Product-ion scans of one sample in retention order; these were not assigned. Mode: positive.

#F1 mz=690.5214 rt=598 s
m/z|Abundance
97.0656|5
125.0020|5
184.0740|100
185.0759|6
268.9846|4
297.2066|5
628.4391|6
687.5041|6
690.5158|40

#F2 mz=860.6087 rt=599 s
m/z|Abundance
184.0731|100
185.0751|11
262.2537|21
264.2649|7
366.2712|6
500.4825|13
518.4920|23
519.4984|12
520.4887|5
666.5139|5
725.5575|7
857.7200|6
858.5967|20
860.5969|6

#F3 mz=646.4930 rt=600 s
m/z|Abundance
184.0696|13
186.0441|6
199.1000|4
199.1566|7
225.1626|4
246.2519|6
287.2753|4
339.2915|4
362.2726|6
482.3523|6
500.2356|4
548.6059|4
629.8064|7
646.4958|100

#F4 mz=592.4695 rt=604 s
m/z|Abundance
86.0990|10
104.1074|100
105.1076|6
124.9979|7
163.1042|5
184.0717|70
211.0965|6
264.9670|6
293.1389|7
310.3105|10
549.4935|6
589.5507|12
589.6046|9
592.4705|61

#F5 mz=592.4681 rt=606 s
m/z|Abundance
86.0993|9
99.0730|12
104.1050|75
105.1190|10
125.0006|13
184.0732|100
271.1729|8
282.2375|8
292.9886|9
573.3793|8
589.4263|9
589.5453|8
590.4326|13
592.4731|68

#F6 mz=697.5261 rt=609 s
m/z|Abundance
86.0947|7
146.9817|12
169.1926|5
184.0739|60
514.4568|100
515.4604|35
516.4858|5
638.4537|93
639.4519|61
640.4645|9
640.5087|4
694.5226|20
695.5129|9
697.5266|66

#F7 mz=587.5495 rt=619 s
m/z|Abundance
104.1082|13
111.0433|5
240.0967|9
243.1956|5
282.2906|5
283.2905|9
308.3175|5
448.3841|7
461.3687|5
463.2618|6
515.4315|10
528.3686|5
569.4038|6
587.5496|100

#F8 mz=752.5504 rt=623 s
m/z|Abundance
146.9835|9
184.0719|100
185.0771|10
264.2714|15
269.2237|12
340.2908|9
359.2575|14
360.2574|10
361.2754|21
389.3051|11
609.5197|18
692.5011|16
707.5145|10
711.5139|11

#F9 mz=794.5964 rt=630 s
m/z|Abundance
184.0730|100
185.0756|12
195.0003|8
305.9813|7
397.4131|14
603.5271|7
606.5541|8
607.5561|4
666.4786|5
725.5765|7
753.4963|8
792.5825|11
794.6043|6

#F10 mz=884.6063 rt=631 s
m/z|Abundance
297.1241|3
337.2687|3
338.1003|3
391.2495|3
461.2915|4
477.1279|3
697.5198|3
764.5945|3
830.6600|3
884.6114|100

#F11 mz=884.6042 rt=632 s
m/z|Abundance
151.1495|2
227.2029|2
235.0552|2
264.1193|2
349.2898|2
359.2578|2
477.3653|2
573.5323|2
697.6013|2
700.6208|1
822.5020|1
880.6049|2
884.6079|100

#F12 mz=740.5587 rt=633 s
m/z|Abundance
149.1363|4
184.0737|100
185.0793|6
398.1692|4
599.5046|12
740.5610|28

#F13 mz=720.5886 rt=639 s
m/z|Abundance
133.1178|5
164.0736|6
184.0730|100
185.0728|6
186.0773|5
213.0724|5
279.2683|6
337.2749|14
359.2503|10
361.2687|7
388.2571|6
583.5069|8
718.5330|7
718.5845|5

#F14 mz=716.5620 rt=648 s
m/z|Abundance
109.1022|6
184.0718|58
247.2370|8
252.2673|10
264.2661|100
265.2703|22
282.2779|11
339.2963|7
518.4897|21
519.4940|6
520.4962|7
536.4966|12
698.5494|10
699.5574|17

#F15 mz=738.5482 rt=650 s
m/z|Abundance
82.0774|9
124.9994|8
182.0182|9
184.0729|100
185.0807|20
211.0907|10
241.1925|7
313.2688|13
337.2726|12
599.4997|24
600.5085|18
679.4489|13
695.4932|9
738.5441|88

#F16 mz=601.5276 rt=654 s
m/z|Abundance
113.0656|6
138.0225|7
172.0746|8
181.0882|6
184.0380|8
277.0967|11
299.3170|13
337.2335|6
408.3457|6
442.3571|7
469.2059|6
473.2177|9
599.5209|9
601.5294|100

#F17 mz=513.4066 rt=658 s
m/z|Abundance
84.0795|9
127.0839|9
152.0423|10
173.0746|8
254.1413|8
295.1504|9
296.3243|16
311.2864|9
354.3190|100
355.3222|15
410.3995|10
411.1935|9
511.4030|9
513.3996|18

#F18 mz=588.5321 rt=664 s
m/z|Abundance
104.1023|4
122.0572|5
177.0846|4
211.2060|5
224.0313|7
232.1514|8
240.2296|7
313.1646|4
320.1374|7
471.3914|5
477.4374|5
485.4102|8
588.5361|100

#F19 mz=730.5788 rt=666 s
m/z|Abundance
146.9808|11
184.0723|100
185.0856|8
307.2954|9
337.2720|9
339.2906|28
340.2891|10
524.4741|6
545.4539|9
546.4753|7
589.5506|6
668.4877|7
727.5748|15
728.5094|8

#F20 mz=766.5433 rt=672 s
m/z|Abundance
120.9650|7
145.1057|7
164.0067|25
184.0742|100
185.0764|8
339.2892|21
340.3024|9
577.5170|13
621.4756|11
625.5200|71
626.5158|30
627.5302|23
638.4487|7
727.4678|15

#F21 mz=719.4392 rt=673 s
m/z|Abundance
120.9658|9
184.0735|100
342.1525|8
497.2744|57
498.2867|21
499.3080|9
517.3124|8
538.5231|9
540.4744|15
664.4670|12
665.4603|9
677.4394|15
716.5595|12
719.4440|63

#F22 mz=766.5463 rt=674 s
m/z|Abundance
120.9649|14
124.9990|10
164.0090|24
184.0726|100
185.0734|10
339.2892|33
578.5210|10
605.5515|15
625.5142|100
626.5269|26
627.5258|21
720.4641|11
725.5103|12
727.4662|9

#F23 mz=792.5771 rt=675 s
m/z|Abundance
146.9920|6
184.0744|100
185.0803|9
201.1661|7
339.2866|6
651.5382|12
666.4879|6
725.5620|7
729.4946|6
735.5396|8
746.4852|8
789.6053|6
790.5379|12
792.5794|11

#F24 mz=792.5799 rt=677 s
m/z|Abundance
120.9676|6
146.9797|7
184.0733|100
184.1148|6
185.0805|9
603.5490|6
605.5549|7
648.4988|6
652.5460|7
723.5490|6
733.4780|6
789.5395|8
790.5233|9
792.5685|20

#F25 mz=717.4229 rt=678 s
m/z|Abundance
159.1194|4
184.0723|33
195.0976|4
228.1451|4
363.1693|16
441.2150|11
497.2794|100
498.2833|45
499.2890|4
515.2793|8
717.4254|35

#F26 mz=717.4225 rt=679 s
m/z|Abundance
151.1100|4
184.0710|25
497.2765|100
498.2770|41
499.2846|6
717.4275|23

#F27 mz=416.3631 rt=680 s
m/z|Abundance
122.0735|4
123.0420|5
123.0764|13
135.0864|4
146.1179|4
150.0710|10
151.0754|100
152.0745|11
159.0838|5
177.0968|4
191.1043|24
205.1187|4
255.1156|5
416.3675|29

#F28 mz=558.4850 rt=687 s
m/z|Abundance
118.0861|7
119.9532|6
138.0611|7
181.0497|7
181.0860|5
203.1866|8
207.0981|6
213.1154|7
226.0731|6
252.0886|6
253.1398|6
264.2672|6
295.1456|6
558.4875|100

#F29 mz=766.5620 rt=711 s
m/z|Abundance
164.0070|4
184.0727|100
185.0743|5
203.1766|5
339.2863|13
577.5239|4
625.5187|32
626.5183|14
627.5261|4
766.5633|6

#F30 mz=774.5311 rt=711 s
m/z|Abundance
91.0621|8
146.9839|9
184.0732|100
185.0750|9
187.0918|11
195.0067|17
385.2709|46
386.2751|12
601.5150|7
603.5296|11
631.5711|7
771.5236|14
772.5179|12
772.6647|10

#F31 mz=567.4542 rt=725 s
m/z|Abundance
140.1036|18
282.2800|16
350.3710|36
351.3893|7
374.3749|15
391.3358|11
408.3664|100
409.3734|26
410.3686|7
418.4335|7
464.4434|13
521.4360|10
550.4265|7
567.4566|53

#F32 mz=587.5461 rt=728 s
m/z|Abundance
123.1142|8
153.0546|9
184.0721|7
227.0951|6
237.1228|6
279.1136|6
310.3192|17
329.1582|8
349.2972|5
419.2815|6
515.3489|8
585.2824|8
585.5259|10
587.5480|100

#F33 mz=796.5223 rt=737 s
m/z|Abundance
146.9813|16
184.0728|100
195.0026|9
266.2560|7
341.2995|6
461.3103|6
603.5351|7
725.5537|9
753.4979|9
754.4899|7
780.5484|7
781.5540|13
792.4249|6
794.6071|12

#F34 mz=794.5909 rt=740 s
m/z|Abundance
146.9808|16
184.0735|100
185.0774|12
185.0992|8
195.0050|15
607.4968|9
624.4974|7
725.5402|10
735.5389|8
780.5529|10
790.5419|8
791.5430|14
792.5870|21
794.5986|13

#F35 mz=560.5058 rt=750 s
m/z|Abundance
91.0523|9
123.0434|9
165.0907|18
167.0987|10
194.1273|10
250.2486|10
278.2550|7
428.2739|10
447.2712|7
469.2837|7
470.3444|7
501.3860|7
557.3869|8
560.5046|100

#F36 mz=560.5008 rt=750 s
m/z|Abundance
141.0947|4
165.0964|6
177.1619|4
205.1213|4
213.0497|4
239.0860|4
253.1112|3
263.1257|3
267.2615|4
269.1007|4
281.1256|4
314.2896|3
541.4519|3
560.5043|100

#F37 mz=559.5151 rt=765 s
m/z|Abundance
165.0974|6
179.1131|10
197.0776|7
265.1070|6
270.2442|7
315.1991|6
319.1882|6
407.3050|7
458.2617|9
500.4668|6
556.3263|6
557.2798|6
557.4481|9
559.5164|100

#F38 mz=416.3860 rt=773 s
m/z|Abundance
122.0968|8
123.1119|6
137.0995|5
150.0916|24
164.1086|5
169.1174|4
184.0732|3
317.1801|3
345.1815|3
359.2525|3
413.2981|4
416.3851|100

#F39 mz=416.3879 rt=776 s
m/z|Abundance
122.0959|5
150.0884|16
151.0976|14
192.1369|3
206.1506|3
361.2267|3
369.2591|5
416.3896|100

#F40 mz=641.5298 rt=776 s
m/z|Abundance
122.0710|5
177.1271|6
251.1215|4
264.2671|4
282.0721|4
309.2767|4
325.1616|4
337.2781|4
369.1878|4
377.2417|5
395.1639|5
586.5591|4
639.4879|22
641.5308|100

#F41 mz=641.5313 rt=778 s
m/z|Abundance
165.1572|3
207.1034|3
223.0883|3
234.1437|3
255.0897|4
294.1328|3
309.3320|3
343.1865|4
385.2197|3
514.3136|3
639.3693|3
639.4935|7
639.6399|3
641.5282|100

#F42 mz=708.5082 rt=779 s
m/z|Abundance
184.0720|100
185.0738|17
495.2622|34
496.2627|12
551.3254|47
552.3292|16
607.3884|25
608.3911|18
609.3950|10
639.4879|7
663.4475|53
664.4556|24
705.5794|5
706.5384|4

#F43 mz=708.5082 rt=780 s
m/z|Abundance
184.0721|100
439.2035|7
495.2648|43
496.2730|11
497.2631|6
551.3259|66
552.3295|29
553.3312|8
607.3884|94
608.3938|34
609.4005|7
663.4489|58
664.4535|27
665.4586|9

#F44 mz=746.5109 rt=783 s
m/z|Abundance
109.0974|15
164.0104|18
184.0728|100
184.0990|10
279.2693|23
361.2782|22
385.2687|14
583.5071|13
584.5275|11
605.5531|42
606.5577|20
686.4437|11
703.4681|42
746.5131|52

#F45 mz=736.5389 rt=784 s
m/z|Abundance
164.0064|14
166.0104|11
184.0732|100
184.1333|8
365.1827|8
369.1599|8
383.2495|10
575.5225|10
597.4931|18
608.3953|16
663.4729|13
667.5192|30
667.5445|27
668.5398|23

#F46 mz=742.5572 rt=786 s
m/z|Abundance
164.0070|25
184.0733|100
576.5022|9
597.4864|10
599.4949|17
600.5164|9
601.5106|39
602.5034|11
602.5341|15
605.4865|22
605.5565|42
606.5442|8
703.4648|35
742.5682|10

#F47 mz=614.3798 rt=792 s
m/z|Abundance
104.1051|21
138.0529|100
168.0661|51
186.0772|17
204.0842|33
252.2678|9
264.2660|66
265.2713|25
366.1386|38
502.4944|12
520.5087|49
521.5179|12
546.2466|11
555.3775|11

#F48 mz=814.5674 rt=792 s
m/z|Abundance
146.9812|21
184.0733|100
185.0778|9
207.9971|51
605.5520|9
627.5297|10
628.5314|7
629.5452|9
631.5037|6
755.5043|27
756.5094|8
810.5918|5
812.5535|6
814.5674|18

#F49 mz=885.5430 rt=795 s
m/z|Abundance
184.0737|34
185.0813|8
283.0192|100
284.0247|9
341.2995|15
502.3232|6
604.5490|13
605.5455|14
627.5294|34
628.5360|13
629.5513|11
781.5755|7
784.5720|6
885.5469|58

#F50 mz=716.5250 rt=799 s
m/z|Abundance
95.0871|6
135.1190|6
162.0403|7
184.0726|100
185.0737|18
339.2904|16
349.0471|5
415.8884|5
551.2372|5
575.5038|58
576.5082|38
577.5103|17
578.5515|6
657.9027|6

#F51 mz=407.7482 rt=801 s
m/z|Abundance
124.9980|27
131.0013|33
163.0130|73
184.0715|77
187.0039|30
203.0214|24
225.0416|32
239.0516|31
333.1535|29
334.1568|28
335.1698|100
336.1702|32
337.1756|29
353.1758|38

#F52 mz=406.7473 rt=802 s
m/z|Abundance
124.9990|28
163.0116|32
181.0267|12
184.0725|35
189.0058|17
199.0265|11
241.0588|14
333.1550|39
335.1649|100
336.1694|29
337.1978|12
347.1862|10
351.1594|24
353.1761|42

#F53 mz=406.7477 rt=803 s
m/z|Abundance
163.0127|15
181.0263|11
184.0728|20
189.0045|9
256.0107|12
329.1793|8
331.1339|12
333.1561|38
334.1622|16
335.1656|100
339.1590|9
347.1929|11
351.1615|24
353.1772|38

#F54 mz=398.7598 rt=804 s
m/z|Abundance
184.0733|45
255.9993|41
269.1428|16
269.9839|14
274.0101|18
319.1953|34
331.2120|14
337.2075|100
338.2095|21
339.2130|15
341.1971|13
355.2103|43
356.2177|13
380.2547|39

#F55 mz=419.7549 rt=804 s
m/z|Abundance
181.0283|13
195.0675|11
213.9556|19
239.9312|11
319.1910|15
333.1489|33
335.1638|100
336.1617|19
337.2071|19
338.9647|11
351.1539|11
353.1693|21
355.1979|36
417.1473|10

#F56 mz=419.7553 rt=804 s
m/z|Abundance
86.0968|44
181.0261|24
213.9556|15
244.9497|27
283.9665|15
333.1484|28
334.1701|15
335.1631|100
337.1764|20
339.2217|17
351.1592|23
353.1826|18
355.1943|35
356.1901|23

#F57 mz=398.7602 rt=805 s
m/z|Abundance
124.9995|17
184.0742|62
256.0023|76
264.2687|16
265.2752|15
274.0160|31
319.1911|23
331.2160|14
337.2044|100
338.2056|30
355.2137|16
380.2645|19
389.2584|20
389.7622|13

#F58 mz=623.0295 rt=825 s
m/z|Abundance
190.9171|29
364.8298|31
398.2665|32
414.9081|36
417.7780|28
435.9270|32
436.5055|29
475.9998|34
477.9990|38
487.2636|32
494.7686|29
511.8186|46
540.0057|100
623.0256|72

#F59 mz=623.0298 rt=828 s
m/z|Abundance
136.0653|69
227.0570|49
247.1206|62
267.0862|61
355.0899|45
371.9034|47
456.0395|48
457.4924|47
460.9632|61
477.9923|65
516.8763|47
540.0079|95
541.0224|53
623.0216|100

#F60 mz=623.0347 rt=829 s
m/z|Abundance
210.9695|18
252.9261|22
326.9009|18
326.9226|17
346.9904|22
352.9416|16
393.9743|23
469.8213|17
493.1900|18
496.6825|19
500.9123|20
540.0118|84
558.0212|22
623.0364|100

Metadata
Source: Homo sapiens
Mass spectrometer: maXis
Material: sputum
Clinical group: cystic fibrosis
Extract: ethyl acetate and methanol
Method: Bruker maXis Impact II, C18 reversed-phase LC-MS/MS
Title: Longitudinal CF Sputum Samples
Keywords: Cystic Fibrosis
Accession: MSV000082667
